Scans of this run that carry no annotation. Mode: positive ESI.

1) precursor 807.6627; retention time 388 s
M/Z: 184.0732 748.4987 624.5057 602.5237 623.5029 146.9817 185.0764 747.4944 804.9737
Rel. Int.: 999 760 637 127 102 81 77 65 40

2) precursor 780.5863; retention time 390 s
M/Z: 184.0730 721.4802 597.4878 575.5057 146.9818 625.5240 639.5302
Rel. Int.: 999 841 688 193 111 106 52

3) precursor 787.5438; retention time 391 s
M/Z: 184.0734 185.0763 186.0777 785.0616 187.0807 124.9996
Rel. Int.: 999 477 355 61 45 27

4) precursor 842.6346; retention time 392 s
M/Z: 784.5858 184.0730 659.5039 783.4991 759.5742 657.5754
Rel. Int.: 999 166 35 32 22 21

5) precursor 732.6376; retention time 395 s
M/Z: 184.0730 185.0758 714.6014 124.9996 730.2506
Rel. Int.: 999 330 71 43 37

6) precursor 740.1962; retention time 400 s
M/Z: 599.5042 681.4907 364.2637 361.2759 557.5117 279.2611 184.0699 266.2817 551.5042 425.2591 313.2673 551.4940 551.5295 484.3336
Rel. Int.: 999 395 299 219 115 105 94 91 74 72 37 33 33 31

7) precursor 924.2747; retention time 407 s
M/Z: 924.2745 371.1021 355.0702 429.0907 889.2365 445.1235 184.0727 341.0167 281.0490 297.0807 503.1031 519.1335 359.0296 223.0626
Rel. Int.: 999 299 290 240 152 134 105 93 72 46 42 35 29 23

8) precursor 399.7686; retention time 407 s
M/Z: 321.2098 339.2196 399.7703 295.1942 163.0141 322.2160 86.0979 340.2212 313.2018 124.9992 320.2035 166.0606
Rel. Int.: 999 285 168 109 67 58 46 43 35 31 24 21

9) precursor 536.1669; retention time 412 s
M/Z: 536.1646 281.0507 503.1050 415.0370 519.1379 299.0620 326.9645 341.0180 147.0647 149.0445 221.0822 265.0203 207.0303 223.0617
Rel. Int.: 999 907 436 319 289 204 169 142 129 74 73 41 34 30

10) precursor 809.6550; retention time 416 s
M/Z: 809.6434 184.0733 750.5141 626.5209 604.5388 625.5184 146.9813 791.6445 807.0173 749.5101
Rel. Int.: 999 416 115 86 20 14 13 13 13 10

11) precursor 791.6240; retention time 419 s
M/Z: 791.6161 184.0724 650.5200 185.0754 186.0770 787.6008 748.4987 187.0808 628.5389 124.9993 164.0094 732.5110 188.0834 606.5533
Rel. Int.: 999 159 86 84 68 59 52 20 19 11 10 9 8 8

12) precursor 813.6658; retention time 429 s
M/Z: 184.0731 185.0756 811.0032 124.9998 525.3773 86.0971
Rel. Int.: 999 390 120 58 26 23

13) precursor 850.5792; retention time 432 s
M/Z: 850.5734 791.5002 184.0732 768.5901 629.5513 763.6071 667.5018 162.9538 790.5073 847.8791 198.0887 847.8281 784.6033
Rel. Int.: 999 185 67 30 17 17 13 11 11 9 7 6 5

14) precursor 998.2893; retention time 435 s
M/Z: 998.2927 371.1020 355.0701 429.0886 445.1194 963.2625 503.1100 281.0513 341.0172 519.1394 266.9960 223.0628 834.5960 297.0811
Rel. Int.: 999 213 198 161 138 93 77 62 59 25 16 16 15 13

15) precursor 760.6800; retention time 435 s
M/Z: 184.0732 185.0761 742.6301 124.9997 758.1916
Rel. Int.: 999 223 60 33 30

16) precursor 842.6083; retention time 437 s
M/Z: 842.6052 783.5308 184.0722 186.0784 185.0763 782.6284 659.5415 784.5752 824.6014 782.4796 680.6071 662.6063 839.9449 187.0790
Rel. Int.: 999 197 179 49 48 43 43 23 23 23 19 19 16 13

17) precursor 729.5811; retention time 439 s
M/Z: 338.2780 337.2742 393.2967 392.2934 588.5446 579.5358 711.5571 340.2932 339.2906 294.3144 391.2821 390.2764 295.3189 461.2876
Rel. Int.: 999 795 468 459 214 210 68 63 62 38 35 34 28 28

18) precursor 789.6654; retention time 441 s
M/Z: 184.0732 185.0759 787.0780 124.9999
Rel. Int.: 999 351 93 48

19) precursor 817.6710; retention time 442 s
M/Z: 817.6592 758.6022 184.0734 634.6125 788.0991 584.5768 758.5210 788.6016 815.0182 628.6081 761.5953 796.6205 815.4875 610.5900
Rel. Int.: 999 103 72 66 20 20 16 15 13 12 10 9 9 8

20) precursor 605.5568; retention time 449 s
M/Z: 605.5505 279.1140 335.1772 271.2049 223.0509 549.2521 215.1431 297.1245 265.2705 264.2691 493.1891 343.0875 241.0616 603.6177
Rel. Int.: 999 226 179 89 80 55 38 33 29 29 26 21 19 19

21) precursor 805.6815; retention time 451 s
M/Z: 805.6772 184.0724 746.6009 622.6118 622.4913 746.4769 776.0939 590.5854
Rel. Int.: 999 188 57 29 21 17 7 5

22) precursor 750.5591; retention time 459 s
M/Z: 750.5622 88.1129 184.0725 497.2701 185.0752
Rel. Int.: 999 188 24 9 7

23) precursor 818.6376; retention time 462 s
M/Z: 750.5714 626.5826 759.5330 184.0720 760.5841 635.5340 809.6453 759.6122 759.6320 186.0764 185.0744 635.6278 146.9826 586.5835
Rel. Int.: 999 821 604 334 187 179 170 139 90 64 64 63 63 51

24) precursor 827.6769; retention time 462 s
M/Z: 827.6828 184.0724 198.0889 768.5520 809.6703 185.0754 629.6053 784.5344 647.6202 186.0761 264.2684 631.6136 612.6114 767.5470
Rel. Int.: 999 121 84 69 39 25 24 21 15 10 10 9 7 7

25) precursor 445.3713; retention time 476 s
M/Z: 445.3697 341.0173 324.9842 343.1929 193.0852 428.3841 427.3507 344.1910 186.1215 119.0893 139.0739 424.3015 151.0754 319.2215
Rel. Int.: 999 382 350 164 160 146 146 131 96 96 92 73 65 63

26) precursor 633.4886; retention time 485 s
M/Z: 633.4849 264.2661 265.2717 262.2511 252.2704 615.6180 631.5359 321.2063 282.2728 253.2728 293.3108 280.2644 292.3049 283.2821
Rel. Int.: 999 285 166 74 40 39 32 29 27 26 22 22 17 16

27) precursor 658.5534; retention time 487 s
M/Z: 658.5501 339.2848 264.2676 603.5415 593.3818 184.0734 603.5183 265.2442 121.1046 311.0582
Rel. Int.: 999 133 76 62 56 40 31 14 9 7

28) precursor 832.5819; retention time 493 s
M/Z: 832.5908 773.5107 649.5178 385.2743 448.3566 184.0721 627.5333 691.6036 773.6252
Rel. Int.: 999 121 99 92 50 29 17 14 7

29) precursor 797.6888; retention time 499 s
M/Z: 797.6921 184.0723 614.6264 264.2674 738.6204 795.0995 265.2689 597.4895 266.2701 738.5439 617.6257 185.0750 616.6232
Rel. Int.: 999 118 20 19 15 12 11 9 8 7 6 6 6

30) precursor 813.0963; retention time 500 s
M/Z: 184.0728 795.6942 794.6913 633.6380 264.2681 632.6344 615.6268 265.2726 614.6245 651.6505 617.6407 185.0782 811.0865
Rel. Int.: 999 636 341 284 224 203 98 67 56 45 40 26 25

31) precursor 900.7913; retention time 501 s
M/Z: 900.7914 841.6081 829.7170 86.0963 717.6180 198.0881 184.0724 695.6363 840.6929 603.4613 573.4872 629.4742 897.9208 837.6845
Rel. Int.: 999 212 50 50 41 28 17 15 12 11 9 9 8 7

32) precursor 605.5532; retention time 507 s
M/Z: 605.5569 264.2686 265.2719 587.5958 282.2791 283.2824 252.2682 575.5963 253.2714 250.2531 341.3602 236.2370 251.2566 603.6478
Rel. Int.: 999 445 388 115 73 57 43 36 35 14 14 12 12 11

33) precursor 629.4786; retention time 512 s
M/Z: 629.4795 627.6027 594.5557 341.3065 293.2144 611.4575 291.1958 468.4066 262.2529 278.2828 275.1977 434.3334
Rel. Int.: 999 162 94 78 72 60 38 35 33 30 26 25

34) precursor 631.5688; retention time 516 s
M/Z: 262.2524 263.2556 613.6103 631.5629 280.2630 281.2656 601.6111 250.2524 264.2680 251.2552 265.2717 369.3922 293.2112
Rel. Int.: 999 808 379 161 150 132 105 94 71 62 50 28 26

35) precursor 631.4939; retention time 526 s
M/Z: 631.4928 293.2104 263.2524 275.1998 294.2121 262.2468 295.2245 629.4356 571.6021 601.6062 265.2739 171.0978 629.4745 629.5206
Rel. Int.: 999 120 27 21 19 15 12 10 10 7 6 5 5 5

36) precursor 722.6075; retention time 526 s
M/Z: 705.5030 722.6064 369.3506 579.3640 705.5832 161.1305 607.5649 687.5536 451.2278 581.5516 371.3572 370.3558 453.2219 621.6400
Rel. Int.: 999 796 658 191 84 62 61 59 58 55 52 39 39 34

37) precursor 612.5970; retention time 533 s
M/Z: 612.5970 283.2667 255.2275 109.0980 492.3733 212.1516 71.0846 275.1951 57.0729 145.0970 276.1992 121.1019
Rel. Int.: 999 29 24 20 17 15 13 13 11 9 8 8

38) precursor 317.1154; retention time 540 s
M/Z: 256.9635 317.1162 274.9739 98.9746 141.0691 145.1012 185.0932 135.0793 117.0715
Rel. Int.: 999 846 173 152 109 73 62 35 33

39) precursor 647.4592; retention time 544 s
M/Z: 647.4604 278.2838 279.2881 264.2683 629.6418 265.2715 296.2953 441.2909 617.6448 292.3016 297.2984 347.1770 266.2841 293.3034
Rel. Int.: 999 153 109 82 75 54 29 28 25 22 18 17 15 13

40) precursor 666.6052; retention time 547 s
M/Z: 666.6113 648.6605 311.2939 265.2722 283.2650 264.2682 309.2790 630.6420 649.5684 618.6497 617.5910 648.7003 282.2814 279.2871
Rel. Int.: 999 544 86 80 63 59 50 47 17 17 17 15 14 14

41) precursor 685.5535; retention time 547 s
M/Z: 685.5538 468.4131 440.3814 412.3506 467.4097 496.4465 411.3472 439.3785 524.4767 317.2083 495.4403 369.3514 523.4745 552.5049
Rel. Int.: 999 725 543 357 320 276 265 255 172 120 108 51 49 25

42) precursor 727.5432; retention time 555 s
M/Z: 727.5507 680.6220 709.5466 359.2165 358.2072 339.1917 478.3409 667.6578 340.1962 668.4940 319.1944 678.4783 709.6951 629.5419
Rel. Int.: 999 180 16 11 10 9 7 7 7 7 6 6 6 6

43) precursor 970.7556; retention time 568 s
M/Z: 970.7550 184.0724 688.4933 935.6881 905.6555 185.0758 863.5408 666.4586 845.5417 668.4717 714.5959 367.2244
Rel. Int.: 999 67 16 12 11 9 9 8 8 8 8 7

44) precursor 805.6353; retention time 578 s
M/Z: 805.6317 493.4283 519.4413 491.4112 573.4933 525.4481 601.5229 495.4401 545.4573 599.5024 575.5041 517.4303 745.6063 622.4860
Rel. Int.: 999 119 82 77 73 64 59 54 50 49 48 42 39 35

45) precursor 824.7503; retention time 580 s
M/Z: 824.7472 821.6660 541.4221 624.5021 543.4318 519.4415 544.4374 621.4866 521.4532 821.9966 522.4550 184.0711 806.6805
Rel. Int.: 999 513 55 45 40 38 35 35 31 30 27 27 23

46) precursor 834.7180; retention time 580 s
M/Z: 523.4709 834.7209 184.0730 817.6891 530.5338 551.5048 603.5377 264.2669 775.5326 355.0685 575.5191 775.5874 236.2349 313.2678
Rel. Int.: 999 948 430 344 254 244 213 205 194 121 85 84 77 77

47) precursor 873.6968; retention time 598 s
M/Z: 873.7037 575.4949 576.4986 856.7401 601.5110 574.4905 602.5142 600.5067 573.4848 577.5126 578.5184 599.5009 838.7275 870.9348
Rel. Int.: 999 401 331 294 261 244 234 142 82 52 47 42 28 23

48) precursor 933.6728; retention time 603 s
M/Z: 933.6705 875.7094 575.5027 647.5046 623.5046 599.5022 915.8452 799.6816 625.5172 601.5240 588.5065 573.4944 621.4874 587.5028
Rel. Int.: 999 737 120 42 41 34 26 24 24 23 22 18 16 15

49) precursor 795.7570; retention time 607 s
M/Z: 522.4595 496.4438 578.5223 550.4913 521.4561 495.4407 524.4758 523.4719 577.5193 549.4877 552.5056 494.4280 606.5535 551.5015
Rel. Int.: 999 715 568 499 424 404 381 244 222 222 161 110 90 76

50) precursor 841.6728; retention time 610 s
M/Z: 841.6696 262.2534 585.5793 264.2692 825.6956 236.2370 587.6003 559.5599 263.2570 563.5112 823.7209 537.4876 613.6061 265.2693
Rel. Int.: 999 180 155 147 142 124 116 103 79 72 62 60 53 51

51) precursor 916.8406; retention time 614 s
M/Z: 916.8477 601.5172 599.5022 603.5334 605.5502 612.6088 575.5013 262.2523 881.7596 88.1116 898.8638 264.2673 263.2373 337.2725
Rel. Int.: 999 336 284 147 142 140 65 62 53 51 41 41 41 29

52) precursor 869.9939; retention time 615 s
M/Z: 599.5063 855.7460 601.5239 851.7465 573.4858 587.4982 525.4679 589.5164 261.2206 577.5195 575.5049 837.7327 543.4795 591.5405
Rel. Int.: 999 847 220 212 203 198 193 189 172 162 161 150 131 112

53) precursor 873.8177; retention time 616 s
M/Z: 600.5077 576.5068 578.5230 856.7488 575.5038 574.4920 599.5042 577.5194 573.4887 602.5226 838.7381 601.5196 261.2211 313.2740
Rel. Int.: 999 950 760 680 614 605 565 459 339 251 128 116 102 71

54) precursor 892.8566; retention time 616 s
M/Z: 892.8463 612.6089 262.2524 577.5182 264.2685 600.5092 576.5103 575.5064 578.5248 599.5077 88.1128 574.4927 612.5057 573.4907
Rel. Int.: 999 220 136 58 58 38 35 28 28 23 19 18 14 14

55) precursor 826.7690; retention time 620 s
M/Z: 826.7686 552.4971 551.4955 526.4835 553.5030 580.5308 581.5291 525.4794 579.5275 527.4851 524.4744 523.4681 550.4921 555.5172
Rel. Int.: 999 244 221 148 143 115 103 99 93 84 67 63 61 46

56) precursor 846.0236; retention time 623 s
M/Z: 549.4866 575.5020 547.4729 829.7246 601.5267 266.2756 366.3648 758.5532 265.2738 588.6077 563.5057 548.4678 548.4926 523.4727
Rel. Int.: 999 829 698 406 377 331 294 282 250 249 243 240 180 176

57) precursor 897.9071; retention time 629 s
M/Z: 883.7768 599.5031 600.5063 880.7490 601.5173 265.2711 576.5073 616.6269 627.5342 264.2686 615.6279 577.5202 617.6406 598.4872
Rel. Int.: 999 689 609 469 435 304 290 269 253 249 247 244 228 216

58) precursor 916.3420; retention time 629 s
M/Z: 916.3432 611.8798 612.8861 613.8914 610.8748 617.5446 616.5353 614.8956 619.5573 603.5255 618.5552 602.5205 898.8929 635.6497
Rel. Int.: 999 476 427 149 40 27 22 20 19 19 19 15 14 14

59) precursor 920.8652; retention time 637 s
M/Z: 920.8708 88.1120 577.5157 601.5214 860.7820 903.8882 579.5390 264.2672 604.5362 599.5100 578.5206 616.6499 549.4830 636.6276
Rel. Int.: 999 161 68 46 36 31 28 25 24 24 21 19 17 14

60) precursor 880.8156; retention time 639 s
M/Z: 880.8142 580.5295 579.5240 581.5337 606.5451 607.5475 578.5204 605.5414 577.5123 582.5439 604.5397 583.5484 863.7888 576.5063
Rel. Int.: 999 183 157 143 132 100 93 84 40 32 30 24 14 13

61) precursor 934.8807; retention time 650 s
M/Z: 883.7743 634.5793 635.5865 633.5758 605.5419 604.5358 606.5474 632.5633 607.5511 649.5176 603.5350 650.5193 636.5930 627.5361
Rel. Int.: 999 853 817 493 489 359 297 275 216 171 171 153 135 130

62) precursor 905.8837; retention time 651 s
M/Z: 606.5533 604.5388 605.5505 603.5352 608.5693 607.5662 632.5697 888.8107 576.5070 578.5222 631.5665 575.5034 577.5191 902.9171
Rel. Int.: 999 883 635 532 252 132 122 60 57 54 53 33 29 25

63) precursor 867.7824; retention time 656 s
M/Z: 580.5380 579.5341
Rel. Int.: 999 516

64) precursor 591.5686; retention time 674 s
M/Z: 591.5703 589.6618 71.0874 85.1022 574.4003 309.0375 57.0714 57.0351 531.9031 127.1442 163.1473 97.1023 149.1386 121.1007
Rel. Int.: 999 19 15 12 11 9 8 7 7 7 7 6 6 6

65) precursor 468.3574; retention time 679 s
M/Z: 468.3585 202.0585 425.3377 188.0430 159.0408 257.1142 244.1046 189.0523 451.3608 327.1903 160.0542 453.3389 317.2822 258.1312
Rel. Int.: 999 225 180 73 34 24 19 17 14 12 10 9 8 5

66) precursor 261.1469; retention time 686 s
M/Z: 98.9749 99.9787 139.9997 242.9728 141.0025 159.0331 203.0507 160.0310 159.0153 135.1158 177.0077 116.9848 158.9939 201.0446
Rel. Int.: 999 346 259 246 219 180 156 153 133 102 87 85 83 75

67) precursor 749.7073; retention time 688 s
M/Z: 749.7179 630.5494 732.7561 732.6092 184.0706 720.5536 303.2354 321.2083 731.7938 522.3442
Rel. Int.: 999 72 57 43 20 17 17 15 9 7

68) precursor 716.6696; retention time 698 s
M/Z: 716.6650 699.5969 609.2548 627.2797 681.4958 575.5043 699.5328 656.8496 656.7696 446.2041 385.0112 714.3825 578.7709 656.6973
Rel. Int.: 999 23 16 14 14 12 12 8 8 7 7 7 6 6

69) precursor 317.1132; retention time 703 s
M/Z: 317.1155 256.9644 274.9760 299.1703 298.8955 299.2008 98.9765 196.9551 157.0971 275.9691 88.1114 174.0108 299.2386 55.0575
Rel. Int.: 999 196 82 43 34 29 24 16 14 14 14 11 10 8

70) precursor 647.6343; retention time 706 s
M/Z: 647.6340 629.5046 71.0866 85.1024 527.8940 57.0720 645.5901 645.5558 587.3485
Rel. Int.: 999 10 9 8 7 7 7 6 5

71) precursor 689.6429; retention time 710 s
M/Z: 689.6429 647.5439 265.2512 687.4080 687.4451 629.2911 123.1155 184.0680
Rel. Int.: 999 15 9 7 7 7 7 6

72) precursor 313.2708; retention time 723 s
M/Z: 149.0226 91.0545 313.2743 205.0851 210.9287 253.2163 269.0339 105.0301 226.9865 239.0700 121.0282
Rel. Int.: 999 704 292 233 121 73 58 41 40 30 25

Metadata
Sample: method: QTOF positive mode; run type: pooled QC
Dataset: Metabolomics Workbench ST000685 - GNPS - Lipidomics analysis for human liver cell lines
